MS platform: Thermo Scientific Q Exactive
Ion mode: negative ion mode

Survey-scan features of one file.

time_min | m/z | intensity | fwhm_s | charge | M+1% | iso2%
16.05 | 96.939 | 1.6e5 | 2 | - | - | -
16.05 | 98.972 | 8.4e4 | 37 | - | - | -
16.05 | 161.914 | 8.1e4 | 19 | - | - | -
16.05 | 94.951 | 7.8e4 | 3 | - | - | -
16.05 | 140.964 | 7.1e4 | 3 | - | - | -
16.05 | 78.936 | 7.1e4 | 10 | - | - | -
16.06 | 222.135 | 4.1e5 | 20 | - | - | -
16.07 | 88.988 | 6.0e4 | 59 | - | - | -
16.09 | 223.138 | 4.4e4 | 14 | - | - | -
16.10 | 111.009 | 5.5e4 | 53 | - | - | -
16.10 | 121.014 | 5.1e4 | 7 | - | - | -
16.13 | 191.020 | 4.1e5 | 51 | 1 | 6 | -
16.13 | 97.000 | 2.1e5 | 9 | - | - | -
16.13 | 99.009 | 4.8e4 | 60 | - | - | -
16.13 | 238.910 | 4.3e4 | 43 | - | - | -
16.14 | 78.981 | 7.4e4 | 7 | - | - | -
16.14 | 298.932 | 7.1e4 | 54 | - | - | -
16.14 | 141.070 | 6.7e4 | 23 | - | - | -
16.14 | 116.035 | 5.7e4 | 52 | - | - | -
16.14 | 130.135 | 4.3e4 | 23 | - | - | -
16.17 | 159.965 | 1.3e5 | 47 | - | - | -
16.17 | 140.963 | 6.6e4 | 21 | - | - | -
16.18 | 254.959 | 5.0e4 | 47 | - | - | -
16.21 | 216.928 | 4.3e5 | 47 | - | - | -
16.21 | 116.043 | 3.9e4 | 309 | - | - | -
16.23 | 156.999 | 9.1e4 | 38 | - | - | -
16.23 | 196.902 | 5.5e4 | 25 | - | - | -
16.24 | 96.940 | 5.0e4 | 10 | - | - | -
16.28 | 96.939 | 2.5e5 | 16 | - | - | -
16.29 | 198.918 | 1.1e5 | 46 | - | - | -
16.29 | 122.025 | 4.7e4 | 12 | - | - | -
16.30 | 336.888 | 1.1e5 | 44 | - | - | -
16.30 | 276.895 | 1.0e5 | 48 | - | - | -
16.30 | 334.880 | 7.4e4 | 36 | - | - | -
16.30 | 454.839 | 4.6e4 | 36 | - | - | -
16.30 | 434.864 | 4.5e4 | 31 | - | - | -
16.30 | 96.984 | 4.4e4 | 2 | - | - | -
16.31 | 97.000 | 2.3e5 | 12 | - | - | -
16.31 | 156.998 | 9.8e4 | 8 | - | - | -
16.31 | 78.981 | 7.5e4 | 12 | - | - | -
